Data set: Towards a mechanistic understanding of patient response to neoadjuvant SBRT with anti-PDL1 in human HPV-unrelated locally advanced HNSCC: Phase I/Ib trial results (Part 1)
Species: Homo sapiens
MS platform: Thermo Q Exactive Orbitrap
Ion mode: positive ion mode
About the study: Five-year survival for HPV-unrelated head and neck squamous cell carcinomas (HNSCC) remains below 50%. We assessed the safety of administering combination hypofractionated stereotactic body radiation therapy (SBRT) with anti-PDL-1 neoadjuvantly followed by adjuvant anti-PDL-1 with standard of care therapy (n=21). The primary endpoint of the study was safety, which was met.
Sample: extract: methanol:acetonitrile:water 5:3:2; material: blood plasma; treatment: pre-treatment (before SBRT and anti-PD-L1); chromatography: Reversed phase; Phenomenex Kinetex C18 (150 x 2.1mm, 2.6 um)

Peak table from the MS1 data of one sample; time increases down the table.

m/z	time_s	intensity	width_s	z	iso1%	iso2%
322.077	200	2.4e4	9	-	-	-
100.051	200	1.9e5	2	-	-	-
783.571	200	1.3e5	2	-	-	-
146.117	200	5.9e4	6	-	-	-
217.104	200	3.5e4	3	-	-	-
122.097	200	3.5e4	24	-	-	-
748.583	200	2.8e4	2	-	-	-
206.140	200	2.1e4	9	-	-	-
115.076	200	2.0e4	4	-	-	-
150.128	200	1.9e4	4	-	-	-
145.061	200	8.4e4	16	-	-	-
127.074	200	3.2e4	24	-	-	-
236.114	200	3.1e4	14	-	-	-
374.098	200	2.3e4	4	-	-	-
168.096	200	2.2e4	5	-	-	-
134.045	200	2.0e4	5	-	-	-
80.949	201	1.7e5	24	-	-	-
82.042	201	3.2e4	9	-	-	-
667.175	201	4.5e4	37	-	-	-
239.133	201	2.4e4	27	-	-	-
132.066	201	2.3e4	15	-	-	-
391.283	201	2.1e4	4	-	-	-
118.050	202	2.5e5	44	-	-	-
131.082	202	1.7e5	52	-	-	-
143.930	202	1.4e5	10	-	-	-
137.046	202	1.4e5	43	-	-	-
151.074	202	1.2e5	39	-	-	-
297.082	202	1.1e5	38	-	-	-
139.070	202	9.2e4	36	-	-	-
101.048	202	3.2e4	21	-	-	-
89.035	202	2.1e4	3	-	-	-
158.081	202	1.9e4	3	-	-	-
96.922	202	1.8e4	3	-	-	-
139.074	202	2.9e5	37	-	-	-
153.090	202	2.8e5	38	1	8	-
159.076	202	2.7e5	45	-	-	-
116.071	202	8.6e4	35	-	-	-
153.085	202	5.7e4	21	-	-	-
66.035	202	5.2e4	26	-	-	-
97.053	202	5.0e4	3	-	-	-
126.079	202	4.3e4	30	-	-	-
122.084	202	4.0e4	15	-	-	-
179.056	202	3.7e4	27	-	-	-
178.097	202	3.5e4	27	-	-	-
135.055	202	3.5e4	29	-	-	-
108.064	202	3.1e4	27	-	-	-
202.072	202	2.9e4	19	-	-	-
180.113	202	2.9e4	27	-	-	-
239.104	202	2.7e4	2	-	-	-
177.109	202	2.1e4	5	-	-	-
97.059	202	1.9e4	8	-	-	-
281.247	202	1.9e4	5	-	-	-
244.119	202	1.7e4	4	-	-	-
150.066	202	2.7e5	36	1	9	-
182.985	202	2.4e5	1	-	-	-
167.093	202	2.4e5	31	-	-	-
156.077	202	2.0e5	38	-	-	-
115.087	202	1.4e5	31	-	-	-
141.079	202	1.4e5	51	-	-	-
102.075	202	1.1e5	41	-	-	-
180.077	202	9.6e4	32	-	-	-
139.087	202	7.4e4	30	-	-	-
174.077	202	7.3e4	31	-	-	-
187.098	202	7.1e4	25	-	-	-
137.058	202	6.4e4	31	-	-	-
138.995	202	5.8e4	2	-	-	-
147.079	202	4.7e4	5	-	-	-
82.638	202	4.7e4	3	-	-	-
216.088	202	4.4e4	7	-	-	-
83.487	202	4.4e4	3	-	-	-
257.114	202	4.0e4	29	-	-	-
165.031	202	3.9e4	22	-	-	-
209.103	202	3.9e4	2	-	-	-
109.059	202	3.7e4	15	-	-	-
389.111	202	3.5e4	11	-	-	-
126.074	202	3.5e4	5	-	-	-
184.957	202	3.3e4	16	-	-	-
199.988	202	3.2e4	2	-	-	-
198.106	202	3.1e4	31	-	-	-
201.096	202	2.4e4	12	-	-	-
99.069	202	2.1e4	9	-	-	-
114.066	203	2.5e5	46	-	-	-
73.040	203	1.3e5	34	-	-	-
126.030	203	7.1e4	9	-	-	-
113.060	203	6.0e4	25	-	-	-
207.087	203	5.3e4	27	-	-	-
143.081	203	4.6e4	27	-	-	-
520.139	203	4.5e4	30	-	-	-
194.092	203	4.4e4	22	-	-	-
176.101	203	4.1e4	25	-	-	-
225.060	203	3.7e4	36	-	-	-
127.062	203	3.3e4	15	-	-	-
178.080	203	3.0e4	11	-	-	-
85.029	203	2.9e4	25	-	-	-
164.106	203	2.6e4	3	-	-	-
167.930	203	2.5e4	14	-	-	-
146.081	203	2.0e4	6	-	-	-
243.135	203	2.0e4	6	-	-	-
168.065	203	1.7e4	1	-	-	-
225.098	203	4.9e4	20	-	-	-
447.117	203	2.6e4	9	-	-	-
250.093	203	2.1e4	3	-	-	-
595.155	203	1.9e4	6	-	-	-
786.599	203	1.4e5	3	-	-	-
783.571	203	1.2e5	2	-	-	-
806.567	203	8.2e4	2	1	45	-
762.590	203	4.7e4	3	-	-	-
748.582	203	3.7e4	4	-	-	-
171.076	203	3.5e4	32	-	-	-
156.113	203	2.7e4	13	-	-	-
734.567	203	2.1e4	2	-	-	-
796.580	203	2.0e4	2	-	-	-
804.550	204	4.6e4	12	1	65	-
256.263	204	2.4e4	24	-	-	-
83.040	204	3.5e4	8	-	-	-
83.082	204	3.4e4	6	-	-	-
103.087	204	2.7e4	18	-	-	-
130.098	204	2.6e4	5	-	-	-
155.056	204	2.6e4	16	-	-	-
221.139	204	1.8e4	5	-	-	-
152.101	205	2.4e4	3	-	-	-
85.048	205	2.2e4	22	-	-	-
130.533	205	1.5e4	2	-	-	-
268.104	205	1.2e5	51	-	-	-
463.130	205	5.8e4	39	-	-	-
92.037	205	2.3e4	4	-	-	-
168.040	205	6.3e4	31	-	-	-
97.053	205	4.8e4	4	-	-	-
668.175	205	2.9e4	19	-	-	-
85.053	205	2.6e4	20	-	-	-
84.058	206	2.7e5	44	-	-	-
72.065	206	8.4e4	39	-	-	-
122.059	206	8.1e4	29	-	-	-
126.055	206	7.1e4	41	-	-	-
154.990	206	6.8e4	2	-	-	-
124.040	206	6.7e4	50	-	-	-
110.060	206	5.6e4	30	-	-	-
82.042	206	5.2e4	4	-	-	-
155.069	206	4.7e4	10	-	-	-
279.159	206	4.6e4	27	-	-	-
86.037	206	4.0e4	5	-	-	-
168.113	206	3.7e4	27	-	-	-
121.051	206	3.6e4	26	-	-	-
153.066	206	3.5e4	10	-	-	-
72.058	206	2.9e4	4	-	-	-
156.065	206	2.9e4	12	-	-	-
447.116	206	2.8e4	2	-	-	-
299.258	206	2.7e4	14	-	-	-
284.294	206	2.6e4	3	-	-	-
114.030	206	2.6e4	11	-	-	-
145.097	206	2.4e4	3	-	-	-
178.117	206	2.1e4	3	-	-	-
281.051	206	1.9e4	4	-	-	-
217.096	206	1.8e4	2	-	-	-
224.062	206	5.0e4	27	-	-	-
196.119	206	1.7e4	3	-	-	-
310.310	207	1.2e5	2	1	28	-
149.071	207	3.0e4	32	-	-	-
127.123	207	2.7e4	8	-	-	-
156.113	207	2.3e4	2	-	-	-
103.956	207	1.6e4	3	-	-	-
92.035	207	1.6e5	8	-	-	-
86.080	207	1.1e5	11	-	-	-
123.092	207	9.9e4	30	-	-	-
113.035	207	9.9e4	31	-	-	-
88.040	207	9.3e4	26	-	-	-
103.051	207	8.2e4	26	-	-	-
130.061	207	5.6e4	30	-	-	-
69.054	207	4.7e4	37	-	-	-
89.071	207	4.6e4	31	-	-	-
130.086	207	4.1e4	46	-	-	-
416.364	207	4.1e4	4	-	-	-
180.124	207	3.8e4	23	-	-	-
186.087	207	3.7e4	31	-	-	-
98.035	207	2.8e4	10	-	-	-
125.047	207	2.5e4	9	-	-	-
118.040	207	2.2e4	8	-	-	-
112.059	207	1.9e4	5	-	-	-
374.098	207	1.9e4	2	-	-	-
157.097	207	1.9e4	6	-	-	-
183.064	207	1.7e4	2	-	-	-
147.079	207	4.1e4	5	-	-	-
322.077	207	2.0e4	5	-	-	-
250.093	207	2.0e4	3	-	-	-
75.064	208	4.7e4	25	-	-	-
133.076	208	3.2e4	26	-	-	-
139.106	208	1.9e4	3	-	-	-
77.043	208	6.1e4	12	-	-	-
127.070	208	2.0e4	5	-	-	-
99.092	209	2.0e5	26	-	-	-
111.021	209	3.4e4	6	-	-	-
100.087	209	3.0e4	12	-	-	-
96.081	209	2.7e4	10	-	-	-
228.124	209	2.7e4	4	-	-	-
166.134	209	2.6e4	12	-	-	-
176.082	209	2.6e4	7	-	-	-
81.054	209	2.5e4	5	-	-	-
148.050	209	2.5e4	6	-	-	-
75.101	209	2.2e4	7	-	-	-
105.043	209	2.3e5	9	-	-	-
140.118	209	1.2e5	25	-	-	-
152.101	209	2.1e4	2	-	-	-
115.076	209	1.9e4	5	-	-	-
158.071	209	1.8e4	4	-	-	-
70.030	210	3.6e4	25	-	-	-
151.087	210	2.8e4	15	-	-	-
97.072	210	2.0e4	3	-	-	-
131.045	210	7.3e4	11	-	-	-
158.092	210	6.2e4	36	-	-	-
73.077	210	4.0e4	19	-	-	-
206.140	210	3.9e4	17	-	-	-
537.148	210	3.3e4	29	-	-	-
83.040	210	3.2e4	9	-	-	-
110.080	210	2.9e4	25	-	-	-
88.096	210	2.8e4	2	-	-	-
158.154	210	2.1e4	4	-	-	-
299.258	210	1.7e4	2	-	-	-
297.242	210	1.6e4	2	-	-	-
97.053	210	6.2e4	3	-	-	-
118.065	210	3.5e4	33	-	-	-
796.580	210	3.1e4	2	-	-	-
191.129	210	2.9e4	25	-	-	-
99.043	210	2.3e4	4	-	-	-
240.232	210	2.2e4	6	-	-	-
101.067	211	2.1e5	28	1	9	-
148.074	211	5.0e4	20	-	-	-
154.086	211	3.1e4	30	-	-	-
108.045	211	2.7e4	17	-	-	-
161.078	211	2.6e4	2	-	-	-
215.128	211	1.6e4	4	-	-	-
182.985	211	2.7e5	11	-	-	-
780.551	211	1.1e5	4	-	-	-
165.983	211	6.2e4	4	-	-	-
178.991	211	5.5e4	6	-	-	-
199.988	211	4.2e4	6	-	-	-
628.193	211	2.9e4	7	-	-	-
108.081	211	2.8e4	9	-	-	-
217.104	211	2.6e4	14	-	-	-
775.601	211	2.1e4	5	-	-	-
760.584	212	2.9e5	6	1	41	11
782.568	212	2.6e5	4	1	49	-
786.600	212	1.8e5	6	1	52	22
369.351	212	1.5e5	7	1	36	-
734.568	212	6.2e4	3	-	-	-
194.140	212	5.6e4	6	-	-	-
82.042	212	5.2e4	6	-	-	-
807.570	212	5.1e4	6	-	-	-
183.087	212	4.9e4	31	-	-	-
748.584	212	4.5e4	3	-	-	-
167.930	212	3.3e4	15	-	-	-
227.154	212	2.9e4	9	-	-	-
281.164	212	2.6e4	6	-	-	-
147.079	212	3.7e4	5	-	-	-
85.048	212	2.8e4	11	-	-	-
82.639	212	3.6e4	15	-	-	-
83.486	212	3.3e4	11	-	-	-
146.117	213	6.7e4	4	-	-	-
109.064	213	6.0e4	21	-	-	-
810.596	213	3.8e4	7	-	-	-
111.021	213	2.4e4	4	-	-	-
226.216	213	2.4e4	5	-	-	-
193.145	213	2.3e4	3	-	-	-
138.102	213	2.3e5	26	1	10	-
153.113	213	2.1e5	23	-	-	-
165.113	213	1.8e5	25	-	-	-
102.092	213	1.4e5	31	-	-	-
128.082	213	1.1e5	29	-	-	-
100.076	213	9.7e4	35	-	-	-
133.061	213	8.6e4	24	-	-	-
178.108	213	7.9e4	32	-	-	-
192.124	213	5.8e4	17	-	-	-
179.129	213	5.7e4	22	-	-	-
169.145	213	4.5e4	12	-	-	-
164.118	213	3.8e4	8	-	-	-
156.113	213	2.4e4	6	-	-	-
142.050	213	2.1e4	4	-	-	-
140.045	213	2.5e5	29	-	-	-
147.066	213	2.4e5	30	-	-	-
129.066	213	2.1e5	34	-	-	-
177.113	213	1.9e5	25	-	-	-
195.087	213	1.4e5	44	-	-	-
151.061	213	1.0e5	31	-	-	-
190.108	213	9.6e4	25	-	-	-
155.129	213	9.3e4	17	-	-	-
211.082	213	9.3e4	23	-	-	-
167.129	213	9.2e4	9	-	-	-
139.061	213	8.6e4	26	-	-	-
190.071	213	8.5e4	37	-	-	-
193.072	213	8.4e4	21	-	-	-
155.093	213	7.4e4	19	-	-	-
141.102	213	7.2e4	27	-	-	-
114.103	213	7.1e4	23	-	-	-
139.098	213	7.0e4	25	-	-	-
182.092	213	6.9e4	31	-	-	-
110.035	213	6.3e4	24	-	-	-
162.102	213	5.9e4	32	-	-	-
158.056	213	5.1e4	4	-	-	-
192.088	213	4.9e4	17	-	-	-
125.084	213	4.7e4	21	-	-	-
215.104	213	4.3e4	20	-	-	-
112.095	213	4.3e4	26	-	-	-
101.060	213	4.2e4	21	-	-	-
116.046	213	4.0e4	24	-	-	-
241.119	213	4.0e4	29	-	-	-
112.076	213	3.9e4	32	-	-	-
86.072	213	3.8e4	25	-	-	-
122.035	213	3.8e4	15	-	-	-
219.107	213	3.7e4	30	-	-	-
85.068	213	3.7e4	26	-	-	-
128.107	213	3.6e4	32	-	-	-
212.093	213	3.4e4	19	-	-	-
169.108	213	3.1e4	36	-	-	-
135.092	213	2.9e4	11	-	-	-
243.135	213	2.6e4	5	-	-	-
71.025	213	2.6e4	3	-	-	-
89.035	213	2.6e4	4	-	-	-
554.175	213	2.5e4	5	-	-	-
211.119	213	2.3e4	7	-	-	-
87.045	213	2.3e4	15	-	-	-
205.096	213	2.2e4	12	-	-	-
125.046	213	2.1e4	3	-	-	-
585.270	214	3.0e5	3	1	42	-
584.262	214	9.8e4	3	-	-	-
299.139	214	9.1e4	3	-	-	-
97.053	214	5.9e4	6	-	-	-
164.093	214	3.9e4	31	-	-	-
97.060	214	2.9e4	18	-	-	-
114.079	214	2.6e4	12	-	-	-
217.119	214	2.6e4	11	-	-	-
114.030	214	2.5e4	3	-	-	-
298.082	214	2.3e4	5	-	-	-
208.083	214	1.9e4	4	-	-	-
136.022	214	6.0e4	22	-	-	-
611.167	214	3.4e4	11	-	-	-
607.252	214	3.0e4	2	-	-	-
98.035	214	2.3e4	5	-	-	-
170.096	214	1.8e4	4	-	-	-
243.099	215	3.0e4	30	-	-	-
231.099	215	2.5e4	13	-	-	-
413.266	215	2.5e4	2	-	-	-
102.068	215	2.2e4	3	-	-	-
129.102	215	4.1e4	19	-	-	-
100.113	215	2.4e4	15	-	-	-
89.507	215	3.5e4	8	-	-	-
271.226	215	2.5e4	4	-	-	-
178.117	215	2.2e4	5	-	-	-
595.135	215	2.1e4	2	-	-	-
374.098	215	2.0e4	8	-	-	-
391.283	216	4.8e4	4	-	-	-
193.108	216	1.9e5	37	-	-	-
149.023	216	5.9e4	32	-	-	-
113.060	216	5.3e4	12	-	-	-
147.079	216	4.9e4	7	-	-	-
167.056	216	4.2e4	31	-	-	-
234.098	216	4.0e4	15	-	-	-
150.085	216	4.0e4	29	-	-	-
189.101	216	3.9e4	29	-	-	-
594.157	216	3.3e4	39	-	-	-
175.085	216	2.5e4	9	-	-	-
178.080	216	2.2e4	2	-	-	-
163.074	216	2.1e4	3	-	-	-
281.247	216	2.0e4	4	-	-	-
136.050	217	1.6e5	31	-	-	-
163.061	217	1.0e5	29	-	-	-
169.072	217	4.6e4	9	-	-	-
152.101	217	2.3e4	4	-	-	-
151.069	217	2.1e4	4	-	-	-
145.097	217	2.0e4	4	-	-	-
464.130	217	1.9e4	3	-	-	-
99.044	217	1.8e4	3	-	-	-
125.046	217	1.8e4	2	-	-	-
141.066	217	1.7e5	41	-	-	-
191.092	217	1.5e5	31	-	-	-
121.076	217	9.4e4	25	-	-	-
162.066	217	6.3e4	24	-	-	-
82.042	217	5.9e4	4	-	-	-
170.092	217	5.6e4	10	-	-	-
127.039	217	5.4e4	36	-	-	-
164.095	217	3.9e4	11	-	-	-
152.045	217	3.8e4	25	-	-	-
222.098	217	3.4e4	29	-	-	-
124.059	217	3.4e4	27	-	-	-
148.050	217	2.9e4	9	-	-	-
203.112	217	2.6e4	29	-	-	-
106.053	217	2.6e4	20	-	-	-
146.059	217	2.5e4	8	-	-	-
166.080	217	2.4e4	12	-	-	-
148.070	217	2.4e4	6	-	-	-
215.128	217	1.9e4	3	-	-	-
154.093	217	1.9e4	4	-	-	-
187.085	217	1.7e4	4	-	-	-
188.093	217	1.3e5	25	-	-	-
119.061	217	7.4e4	26	-	-	-
189.077	217	4.3e4	19	-	-	-
160.087	217	3.9e4	20	-	-	-
201.101	217	3.3e4	25	-	-	-
154.086	217	3.1e4	11	-	-	-
83.025	217	2.7e4	17	-	-	-
104.107	218	3.0e5	2	-	-	-
165.983	218	4.7e4	2	-	-	-
